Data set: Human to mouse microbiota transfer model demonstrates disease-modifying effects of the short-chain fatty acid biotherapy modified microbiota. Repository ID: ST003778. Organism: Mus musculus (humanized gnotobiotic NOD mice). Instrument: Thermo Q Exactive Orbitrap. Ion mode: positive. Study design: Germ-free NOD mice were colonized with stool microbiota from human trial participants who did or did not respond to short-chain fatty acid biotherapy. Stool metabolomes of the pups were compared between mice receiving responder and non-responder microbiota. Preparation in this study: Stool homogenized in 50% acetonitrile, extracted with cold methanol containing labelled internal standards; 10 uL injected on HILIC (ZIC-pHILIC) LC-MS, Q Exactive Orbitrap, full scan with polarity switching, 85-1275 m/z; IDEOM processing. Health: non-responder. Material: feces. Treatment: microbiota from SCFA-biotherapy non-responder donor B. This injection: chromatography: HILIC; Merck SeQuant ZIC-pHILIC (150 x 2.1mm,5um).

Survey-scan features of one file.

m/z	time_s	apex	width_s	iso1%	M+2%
295.1657	1169	1.3e6	35	-	-
250.1654	1172	1.6e6	36	-	-
161.1289	1173	2.3e6	35	-	-
339.1547	1173	1.3e6	82	-	-
209.1291	1174	3.0e6	36	15	-
234.0776	1176	2.9e6	129	-	-
97.9914	1176	2.7e6	17	-	-
233.1613	1176	1.3e6	21	-	-
398.2036	1178	2.9e6	59	-	-
354.1554	1178	1.6e6	48	23	-
144.9825	1179	1.2e6	142	-	-
359.1950	1180	1.3e6	22	-	-
296.1972	1181	1.6e6	49	-	-
387.2494	1181	1.2e6	134	-	-
194.1032	1181	2.1e6	98	-	-
316.1745	1182	3.1e6	32	19	-
410.2008	1182	1.5e6	32	28	-
409.1972	1185	5.8e6	37	-	-
237.1604	1185	4.8e6	38	-	-
280.1397	1185	2.3e6	40	-	-
338.2079	1185	1.7e6	47	-	-
345.1814	1185	1.6e6	25	-	-
373.2338	1186	5.8e6	464	24	-
237.1239	1186	1.2e6	31	-	-
254.1868	1188	1.3e6	89	-	-
131.1182	1190	1.2e6	24	-	-
267.1709	1191	5.0e6	44	-	-
341.2630	1191	4.2e6	200	-	-
208.1185	1191	1.7e6	84	-	-
351.2506	1191	1.3e6	110	-	-
213.1356	1191	1.3e6	25	-	-
335.1612	1191	1.2e6	25	-	-
276.7283	1191	1.2e6	83	40	-
274.1402	1192	2.8e6	26	-	-
188.1763	1192	1.5e6	306	-	-
260.1973	1195	2.2e6	19	-	-
255.1460	1195	1.5e6	16	-	-
151.6260	1197	4.5e6	17	-	-
327.1688	1197	1.3e6	16	-	-
326.2079	1197	1.2e6	39	-	-
288.1712	1197	1.1e6	31	-	-
428.2149	1198	2.6e6	27	31	-
271.1657	1198	2.4e6	71	-	-
228.1436	1198	2.0e6	28	-	-
146.1371	1198	5.3e6	34	-	-
288.2287	1198	4.4e6	18	-	-
222.6563	1198	2.4e6	51	-	-
393.2243	1198	2.3e6	38	-	-
260.1510	1198	2.1e6	40	-	-
147.1132	1198	2.0e6	26	-	-
167.1184	1198	2.0e6	65	-	-
311.1601	1198	1.5e6	22	-	-
136.0971	1199	1.7e6	36	-	-
308.1976	1201	1.5e6	28	-	-
454.2198	1201	1.3e6	21	-	-
290.1507	1201	1.3e6	26	-	-
207.1135	1203	2.5e6	24	-	-
253.1748	1206	1.3e6	21	-	-
206.1393	1207	2.1e6	27	-	-
358.1799	1207	1.7e6	16	-	-
425.2143	1207	1.6e6	47	-	-
274.2130	1208	2.2e6	15	17	-
387.1893	1208	1.2e6	20	-	-
179.0926	1209	2.9e6	18	-	-
267.1347	1210	1.9e6	29	-	-
137.6102	1211	5.1e6	18	-	-
246.1344	1211	1.4e6	28	-	-
353.1545	1212	2.1e6	39	-	-
303.1676	1212	2.0e6	14	-	-
370.2336	1213	2.7e6	23	-	-
394.1724	1214	1.6e6	26	-	-
215.6555	1214	1.3e6	11	-	-
337.1760	1214	1.2e6	21	-	-
465.2716	1215	5.9e6	13	25	-
197.1291	1215	5.0e6	38	-	-
331.1483	1215	3.1e6	44	15	-
348.1923	1215	3.0e6	25	-	-
449.2403	1215	2.8e6	19	27	-
264.1714	1215	2.5e6	31	-	-
137.1076	1215	1.7e6	38	-	-
299.1428	1216	2.1e6	17	21	21
374.2040	1216	2.1e6	18	-	-
392.2173	1216	1.2e6	17	-	-
155.1182	1216	1.2e6	23	-	-
272.1972	1217	1.5e6	36	-	-
227.1505	1217	1.2e6	17	-	-
440.2037	1217	1.1e6	16	45	-
282.1818	1218	5.5e6	29	17	-
336.1921	1218	2.5e6	27	-	-
256.1659	1218	1.9e6	29	-	-
263.1609	1218	1.5e6	19	-	-
306.1816	1218	1.5e6	36	-	-
381.1862	1219	1.3e6	21	-	-
228.1333	1220	2.0e6	20	-	-
291.1556	1221	2.4e6	39	-	-
367.1862	1221	1.7e6	19	-	-
355.2343	1221	1.4e6	17	-	-
324.1654	1222	1.1e6	13	-	-
280.1659	1223	2.5e6	21	-	-
346.2095	1223	1.8e6	17	-	-
254.6480	1223	1.5e6	22	-	-
295.1850	1224	1.8e6	17	-	-
292.1514	1225	2.8e6	18	-	-
418.2194	1225	1.6e6	18	-	-
391.2347	1226	2.6e6	22	-	-
322.1765	1227	2.3e6	45	-	-
301.1764	1227	1.6e6	26	-	-
445.2418	1228	3.0e6	12	23	-
312.1916	1228	3.9e6	25	-	-
373.1736	1228	2.1e6	34	24	-
292.6532	1228	1.1e6	19	-	-
325.1763	1229	1.8e6	22	-	-
394.1977	1229	1.3e6	32	-	-
412.2079	1229	1.3e6	33	-	-
276.1710	1229	1.3e6	34	-	-
323.1801	1229	1.2e6	9	-	-
366.2010	1230	1.6e6	33	29	-
333.1777	1231	1.7e6	28	-	-
356.1821	1232	5.7e6	19	-	-
322.6796	1232	1.8e6	13	-	-
421.2444	1232	1.6e6	14	-	-
305.1498	1232	1.3e6	38	-	-
344.1904	1232	1.2e6	18	-	-
424.2083	1232	1.1e6	26	-	-
359.1633	1233	3.6e6	19	-	-
340.1875	1233	2.5e6	21	-	-
395.2017	1233	1.9e6	38	-	-
163.1081	1233	1.8e6	21	-	-
402.2357	1233	1.7e6	19	28	-
179.1183	1233	1.6e6	59	-	-
201.1238	1233	1.4e6	29	-	-
384.2125	1234	4.4e6	24	19	-
327.1914	1234	3.4e6	17	-	-
296.1609	1234	1.6e6	17	19	-
179.1289	1234	1.5e6	16	-	-
398.2286	1234	1.3e6	19	-	-
383.2286	1235	3.9e6	11	-	-
217.1552	1235	2.9e6	14	15	-
437.2038	1235	2.8e6	15	-	-
451.2557	1235	1.9e6	12	-	-
149.1077	1235	1.4e6	37	-	-
104.1195	1237	1.7e6	13	-	-
272.1732	1237	1.3e6	13	-	-
283.1657	1238	3.7e6	35	11	-
357.2498	1238	2.3e6	15	17	-
240.1437	1238	1.8e6	25	-	-
104.1012	1238	1.5e6	9	-	-
153.1026	1239	4.1e6	22	10	-
251.1395	1239	2.2e6	17	25	-
377.2189	1240	4.1e6	12	20	-
148.0972	1240	3.6e6	98	-	-
345.1656	1240	3.3e6	25	-	-
293.1606	1240	1.9e6	14	-	-
367.2342	1241	5.3e6	15	19	-
310.1761	1241	4.1e6	15	16	-
407.2292	1241	3.0e6	16	-	-
105.1042	1241	1.3e6	16	-	-
316.1867	1241	1.2e6	15	-	-
281.1500	1242	1.9e6	22	-	-
341.2190	1243	5.6e6	13	21	-
302.1716	1243	3.4e6	16	14	-
104.1144	1243	2.0e6	18	-	-
298.1757	1244	5.5e6	15	15	-
355.1865	1244	1.9e6	33	-	-
326.1708	1244	1.6e6	16	-	-
258.1558	1244	3.2e6	21	-	-
355.2060	1244	1.2e6	31	-	-
401.2504	1245	4.4e6	11	15	-
324.1917	1245	2.6e6	33	-	-
104.0968	1245	1.4e6	15	-	-
372.2130	1246	4.9e6	28	-	-
316.1617	1246	3.4e6	22	-	-
371.1815	1246	2.9e6	52	-	-
411.2361	1246	2.4e6	14	22	-
243.1705	1246	1.5e6	19	-	-
147.1131	1248	1.8e6	17	-	-
233.1500	1248	1.1e6	22	-	-
250.1557	1249	2.5e6	20	-	-
117.1024	1249	2.0e6	18	-	-
417.2099	1249	1.4e6	27	-	-
120.1021	1249	1.4e6	23	-	-
116.1072	1250	4.2e6	21	9	-
200.1400	1250	3.9e6	19	-	-
100.0758	1250	1.4e6	29	-	-
330.1925	1251	1.6e6	17	-	-
413.2518	1252	2.4e6	11	-	-
165.1027	1252	1.5e6	47	-	-
288.1704	1252	1.5e6	9	-	-
280.1661	1253	2.6e6	18	-	-
255.6560	1253	1.8e6	12	-	-
265.1762	1253	1.3e6	18	-	-
354.2026	1254	5.3e6	34	-	-
298.1897	1254	4.3e6	13	18	-
270.1931	1254	1.9e6	56	-	-
287.6696	1255	3.8e6	20	-	-
401.2411	1256	3.1e6	8	-	-
370.1976	1256	2.3e6	30	-	-
399.1749	1256	2.1e6	41	-	-
381.1653	1256	1.4e6	22	-	-
352.1871	1257	3.4e6	26	-	-
